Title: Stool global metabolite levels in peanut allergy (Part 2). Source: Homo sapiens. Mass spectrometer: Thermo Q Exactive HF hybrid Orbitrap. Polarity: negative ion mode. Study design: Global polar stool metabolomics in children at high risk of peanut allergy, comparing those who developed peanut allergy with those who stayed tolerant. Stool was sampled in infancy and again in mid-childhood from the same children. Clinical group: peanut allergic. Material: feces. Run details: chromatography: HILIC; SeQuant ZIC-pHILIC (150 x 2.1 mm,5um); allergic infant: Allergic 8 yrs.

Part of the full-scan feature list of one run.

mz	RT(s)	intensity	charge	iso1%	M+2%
87.052	322	1.9e5	-	-	-
87.035	322	1.5e5	-	-	-
138.055	322	1.3e5	-	-	-
296.114	322	6.7e4	-	-	-
212.056	322	6.0e4	-	-	-
114.055	322	5.0e4	-	-	-
272.162	322	5.0e4	-	-	-
224.056	322	4.9e4	-	-	-
208.060	322	4.6e4	-	-	-
183.065	322	4.4e4	-	-	-
203.128	322	4.3e4	-	-	-
91.039	322	4.2e4	-	-	-
287.150	322	4.2e4	-	-	-
517.317	322	3.7e4	-	-	-
117.055	323	2.7e5	-	-	-
144.975	323	1.6e5	-	-	-
133.990	323	9.6e4	-	-	-
255.160	323	5.3e4	-	-	-
77.935	323	4.9e4	-	-	-
101.023	323	4.7e4	-	-	-
163.061	323	4.6e4	-	-	-
70.689	323	3.8e4	-	-	-
166.054	324	1.7e5	-	-	-
131.070	324	1.7e5	-	-	-
143.071	324	1.4e5	-	-	-
143.107	324	1.2e5	-	-	-
92.020	324	5.8e4	-	-	-
465.140	324	5.2e4	-	-	-
289.166	324	4.9e4	-	-	-
137.071	324	4.2e4	-	-	-
238.108	324	3.8e4	-	-	-
115.075	326	1.3e5	-	-	-
88.039	326	8.0e4	-	-	-
214.108	326	7.9e4	-	-	-
154.087	326	6.2e4	-	-	-
251.103	326	5.8e4	-	-	-
233.103	326	4.8e4	-	-	-
211.061	326	4.4e4	-	-	-
160.427	326	4.0e4	-	-	-
80.964	326	4.0e4	-	-	-
515.234	326	3.9e4	-	-	-
75.008	326	3.9e4	-	-	-
166.059	327	7.2e4	-	-	-
319.130	327	5.5e4	-	-	-
381.192	327	4.4e4	-	-	-
386.124	327	4.1e4	-	-	-
247.121	327	3.7e4	-	-	-
143.071	328	1.3e5	-	-	-
119.016	328	1.0e5	-	-	-
154.014	328	5.3e4	-	-	-
239.103	328	4.0e4	-	-	-
167.034	328	3.9e4	-	-	-
90.027	328	3.9e4	-	-	-
171.139	328	3.8e4	-	-	-
191.054	330	7.7e4	-	-	-
192.067	330	7.0e4	-	-	-
196.055	330	5.9e4	-	-	-
91.054	330	4.3e4	-	-	-
89.049	331	6.7e4	-	-	-
230.103	331	4.3e4	-	-	-
126.952	333	1.3e5	-	-	-
143.107	334	9.0e4	-	-	-
143.034	334	6.6e4	-	-	-
493.244	337	2.7e5	1	35	-
130.087	337	1.2e5	-	-	-
189.076	337	1.1e5	-	-	-
190.053	337	1.0e5	-	-	-
227.067	337	6.2e4	-	-	-
165.978	337	4.9e4	-	-	-
161.045	338	2.3e5	1	8	20
144.975	338	2.0e5	-	-	-
241.108	338	1.3e5	-	-	-
195.066	338	1.1e5	-	-	-
184.109	338	6.8e4	-	-	-
129.055	338	6.3e4	-	-	-
209.081	338	5.3e4	-	-	-
329.183	338	5.2e4	-	-	-
102.063	338	4.6e4	-	-	-
124.040	338	4.1e4	-	-	-
91.039	338	3.8e4	-	-	-
362.077	340	1.7e5	-	-	-
143.107	340	1.3e5	-	-	-
115.076	340	1.1e5	-	-	-
121.029	340	1.0e5	-	-	-
188.035	340	8.2e4	-	-	-
143.034	340	7.9e4	-	-	-
246.134	340	7.4e4	-	-	-
263.092	340	6.0e4	-	-	-
202.072	340	5.4e4	-	-	-
171.138	340	4.7e4	-	-	-
103.998	340	4.0e4	-	-	-
135.045	341	7.8e4	-	-	-
106.040	341	7.8e4	-	-	-
183.029	341	7.3e4	-	-	-
123.901	341	4.5e4	-	-	-
255.088	343	1.7e5	-	-	-
143.046	343	9.9e4	-	-	-
151.012	343	5.9e4	-	-	-
267.146	343	4.4e4	-	-	-
92.020	343	4.3e4	-	-	-
264.051	343	4.0e4	-	-	-
174.077	344	2.3e5	-	-	-
391.112	344	2.3e5	1	15	-
147.098	344	1.8e5	-	-	-
347.113	344	1.0e5	1	22	-
258.048	344	7.2e4	-	-	-
126.996	344	5.9e4	-	-	-
114.935	344	5.5e4	-	-	-
204.087	344	4.8e4	-	-	-
225.076	344	4.4e4	-	-	-
257.078	344	4.3e4	-	-	-
192.569	344	4.2e4	-	-	-
213.088	344	4.2e4	-	-	-
154.087	344	4.1e4	-	-	-
98.024	344	4.0e4	-	-	-
127.039	344	3.9e4	-	-	-
122.967	344	3.8e4	-	-	-
181.995	346	1.9e5	-	-	-
167.046	346	1.6e5	1	12	-
143.071	346	1.5e5	-	-	-
195.002	346	8.4e4	-	-	-
419.135	346	7.3e4	-	-	-
126.997	346	5.0e4	-	-	-
110.742	346	4.6e4	-	-	-
195.101	346	4.6e4	-	-	-
240.099	346	4.5e4	-	-	-
209.012	346	4.4e4	-	-	-
206.078	346	3.7e4	-	-	-
254.103	347	7.7e4	-	-	-
168.013	347	7.3e4	-	-	-
101.023	347	7.1e4	-	-	-
219.080	347	7.0e4	-	-	-
135.073	347	7.0e4	-	-	-
96.969	347	6.8e4	-	-	-
385.144	347	6.3e4	-	-	-
123.901	347	5.8e4	-	-	-
211.083	347	4.9e4	-	-	-
171.138	347	4.8e4	-	-	-
90.027	347	4.5e4	-	-	-
111.297	347	4.2e4	-	-	-
220.064	347	3.9e4	-	-	-
213.062	348	2.4e5	-	-	-
103.020	348	2.1e5	-	-	-
231.087	348	1.2e5	-	-	-
112.016	348	1.2e5	-	-	-
158.081	348	1.1e5	-	-	-
214.071	348	1.1e5	-	-	-
121.029	348	1.0e5	-	-	-
135.044	348	1.0e5	-	-	-
273.098	348	7.4e4	-	-	-
318.167	348	7.1e4	-	-	-
163.043	348	6.1e4	-	-	-
202.072	348	5.5e4	-	-	-
227.067	348	5.3e4	-	-	-
325.007	348	5.3e4	-	-	-
168.066	348	4.8e4	-	-	-
179.092	348	4.3e4	-	-	-
119.016	348	3.9e4	-	-	-
210.088	348	3.8e4	-	-	-
115.076	349	9.2e4	-	-	-
112.016	349	8.4e4	-	-	-
135.073	349	6.6e4	-	-	-
159.066	349	6.2e4	-	-	-
176.092	349	5.8e4	-	-	-
105.043	349	5.0e4	-	-	-
237.099	349	4.2e4	-	-	-
88.047	351	1.2e5	-	-	-
116.071	351	8.6e4	-	-	-
129.055	351	6.5e4	-	-	-
114.055	351	5.1e4	-	-	-
92.021	351	4.4e4	-	-	-
129.091	351	4.2e4	-	-	-
301.093	351	4.2e4	-	-	-
166.025	351	3.9e4	-	-	-
95.979	351	3.8e4	-	-	-
231.051	352	2.8e5	-	-	-
103.058	352	2.1e5	-	-	-
115.039	352	1.9e5	-	-	-
166.054	352	1.9e5	-	-	-
117.055	352	1.7e5	-	-	-
151.012	352	1.6e5	-	-	-
153.019	352	1.5e5	-	-	-
158.045	352	1.4e5	-	-	-
167.046	352	1.2e5	-	-	-
143.107	352	1.1e5	-	-	-
192.068	352	1.0e5	-	-	-
182.045	352	9.4e4	-	-	-
175.061	352	9.0e4	-	-	-
228.087	352	8.4e4	-	-	-
503.301	352	8.3e4	1	30	-
271.155	352	6.3e4	-	-	-
257.066	352	6.1e4	-	-	-
168.066	352	6.0e4	-	-	-
332.080	352	5.5e4	-	-	-
124.040	352	4.4e4	-	-	-
195.102	352	4.2e4	-	-	-
166.957	352	4.0e4	-	-	-
368.135	352	4.0e4	-	-	-
185.064	352	3.7e4	-	-	-
147.034	353	1.4e5	-	-	-
130.087	353	1.4e5	-	-	-
189.076	353	1.1e5	-	-	-
203.056	353	1.0e5	-	-	-
479.265	353	7.6e4	-	-	-
135.044	353	6.1e4	-	-	-
292.981	353	5.1e4	-	-	-
272.114	353	4.4e4	-	-	-
102.063	353	4.4e4	-	-	-
75.008	353	3.8e4	-	-	-
262.129	354	1.3e5	-	-	-
239.128	354	1.3e5	-	-	-
156.066	354	1.1e5	-	-	-
114.569	354	1.0e5	-	-	-
226.071	354	9.3e4	-	-	-
195.003	354	9.1e4	-	-	-
90.970	354	7.7e4	-	-	-
271.093	354	5.7e4	-	-	-
218.122	354	5.5e4	-	-	-
142.081	354	4.4e4	-	-	-
298.129	354	4.1e4	-	-	-
232.028	354	4.1e4	-	-	-
165.055	355	8.3e4	-	-	-
230.147	355	7.8e4	-	-	-
154.050	355	6.1e4	-	-	-
159.066	355	5.7e4	-	-	-
276.109	355	5.5e4	-	-	-
172.039	355	4.8e4	-	-	-
216.087	355	4.3e4	-	-	-
275.077	355	3.9e4	-	-	-
273.134	355	3.8e4	-	-	-
187.061	357	1.0e5	-	-	-
265.072	357	9.9e4	-	-	-
116.071	357	8.8e4	-	-	-
101.024	357	7.9e4	-	-	-
268.119	357	5.9e4	-	-	-
114.935	357	4.7e4	-	-	-
249.091	357	3.7e4	-	-	-
132.074	358	8.2e4	-	-	-
105.000	358	5.8e4	-	-	-
181.050	358	5.4e4	-	-	-
114.055	358	4.6e4	-	-	-
201.040	359	6.9e4	-	-	-
172.061	359	6.7e4	-	-	-
144.066	359	4.0e4	-	-	-
103.058	360	2.8e5	-	-	-
160.061	360	2.2e5	-	-	-
143.071	360	1.6e5	-	-	-
103.020	360	1.3e5	-	-	-
226.072	360	1.3e5	-	-	-
117.055	360	1.1e5	-	-	-
178.051	360	1.0e5	-	-	-
115.076	360	1.0e5	-	-	-
88.048	360	9.3e4	-	-	-
113.024	360	8.3e4	-	-	-
87.008	360	8.0e4	-	-	-
176.038	360	7.8e4	-	-	-
134.047	360	6.6e4	-	-	-
172.040	360	6.0e4	-	-	-
189.041	360	4.8e4	-	-	-
241.083	360	4.5e4	-	-	-
112.040	360	3.9e4	-	-	-
133.050	360	3.8e4	-	-	-
142.062	362	1.8e5	-	-	-
130.087	362	1.2e5	-	-	-
104.017	362	8.1e4	-	-	-
287.092	362	5.0e4	-	-	-
103.998	362	4.5e4	-	-	-
146.423	362	3.8e4	-	-	-
85.028	362	3.8e4	-	-	-
93.034	363	1.3e5	-	-	-
200.092	363	9.0e4	-	-	-
157.014	363	4.7e4	-	-	-
219.051	363	4.1e4	-	-	-
151.984	365	2.1e5	-	-	-
189.076	365	1.1e5	-	-	-
87.008	365	1.1e5	-	-	-
254.067	365	1.1e5	1	16	-
121.029	365	1.1e5	-	-	-
134.046	365	6.6e4	-	-	-
135.045	365	4.6e4	-	-	-
176.039	365	4.3e4	-	-	-
136.019	366	7.5e4	-	-	-
104.017	366	7.2e4	-	-	-
172.061	366	6.6e4	-	-	-
185.046	366	5.0e4	-	-	-
263.077	366	3.8e4	-	-	-
115.039	367	6.7e4	-	-	-
179.038	369	2.0e5	-	-	-
207.049	369	1.2e5	-	-	-
87.059	369	4.8e4	-	-	-
131.097	369	4.0e4	-	-	-
114.055	369	3.9e4	-	-	-
156.066	370	5.4e4	-	-	-
139.006	370	5.3e4	-	-	-
135.045	370	4.3e4	-	-	-
116.071	371	7.4e4	-	-	-
172.061	371	6.2e4	-	-	-
177.022	371	4.7e4	-	-	-
243.051	371	4.6e4	-	-	-
110.975	372	6.6e4	-	-	-
124.006	374	1.3e5	-	-	-
185.021	374	5.1e4	-	-	-
255.098	375	5.3e4	-	-	-
226.108	375	4.4e4	-	-	-
372.214	375	4.3e4	-	-	-
160.007	375	3.8e4	-	-	-
221.066	376	1.6e5	-	-	-
288.156	376	9.4e4	1	22	-
225.088	376	6.8e4	-	-	-
224.092	376	6.5e4	-	-	-
110.975	376	6.4e4	-	-	-
198.077	378	2.2e5	-	-	-
124.007	378	1.8e5	-	-	-
139.006	378	1.2e5	-	-	-
239.103	378	1.0e5	-	-	-
221.093	378	9.4e4	-	-	-
159.029	378	7.2e4	-	-	-
115.075	378	5.7e4	-	-	-
114.935	378	5.4e4	-	-	-
175.024	378	4.9e4	-	-	-
258.146	379	2.2e5	1	14	-
244.028	379	2.1e5	1	11	-
130.087	379	1.0e5	-	-	-
121.029	379	9.7e4	-	-	-
202.108	379	7.0e4	-	-	-
101.023	379	6.8e4	-	-	-
258.154	379	6.8e4	-	-	-
240.136	379	4.4e4	-	-	-
136.081	379	4.3e4	-	-	-
315.167	379	4.3e4	-	-	-
158.045	379	4.1e4	-	-	-
253.067	379	4.0e4	-	-	-
114.055	379	3.9e4	-	-	-
110.957	381	2.0e5	-	-	-
243.080	381	1.4e5	-	-	-
187.061	381	8.0e4	-	-	-
289.093	381	6.4e4	-	-	-
183.066	381	5.7e4	-	-	-
174.055	381	5.0e4	-	-	-
134.046	381	4.9e4	-	-	-
246.098	381	3.8e4	-	-	-
110.957	382	1.6e5	-	-	-
142.050	382	1.5e5	-	-	-
177.040	382	1.1e5	-	-	-
163.060	382	7.4e4	-	-	-
141.055	382	5.7e4	-	-	-
345.178	382	4.4e4	-	-	-
155.034	382	4.4e4	-	-	-
333.098	383	1.7e5	1	21	-
177.076	383	5.3e4	-	-	-
206.103	383	4.2e4	-	-	-
228.033	385	1.9e5	1	5	-
171.139	385	5.6e4	-	-	-
154.014	385	4.3e4	-	-	-
206.045	385	3.8e4	-	-	-
74.034	387	6.4e4	-	-	-
134.047	387	4.6e4	-	-	-
210.076	387	4.2e4	-	-	-
183.066	387	3.8e4	-	-	-
147.066	388	1.5e5	-	-	-
141.055	388	1.1e5	-	-	-
283.028	388	7.2e4	-	-	-
158.090	388	6.1e4	-	-	-
215.128	390	2.6e5	1	14	-
179.035	390	2.5e5	-	-	-
244.130	390	1.7e5	-	-	-
243.087	390	1.3e5	1	15	-
116.071	390	1.1e5	-	-	-
207.087	390	1.0e5	-	-	-
115.039	390	5.4e4	-	-	-
274.141	390	4.9e4	-	-	-
168.066	390	4.0e4	-	-	-
128.035	390	3.8e4	-	-	-
191.055	391	2.2e5	-	-	-
197.057	391	8.4e4	-	-	-
159.029	391	7.7e4	-	-	-
210.040	391	6.1e4	-	-	-
84.950	391	4.8e4	-	-	-
129.055	391	4.6e4	-	-	-
227.201	391	4.6e4	-	-	-
216.059	391	4.4e4	-	-	-
135.073	391	4.4e4	-	-	-
95.979	391	3.9e4	-	-	-
156.030	392	7.1e4	-	-	-
197.056	392	6.8e4	-	-	-
154.014	392	4.6e4	-	-	-
170.045	392	4.1e4	-	-	-
107.060	394	2.8e5	-	-	-
82.953	394	2.8e5	-	-	-
136.081	394	8.7e4	-	-	-
201.087	394	8.2e4	-	-	-
204.087	394	7.8e4	-	-	-
222.077	394	7.2e4	-	-	-
273.171	394	5.6e4	-	-	-
317.150	394	5.5e4	-	-	-
123.901	394	5.1e4	-	-	-
233.103	394	4.1e4	-	-	-
208.061	395	1.4e5	1	13	-
210.125	395	1.2e5	2	23	-
163.039	395	1.0e5	-	-	-
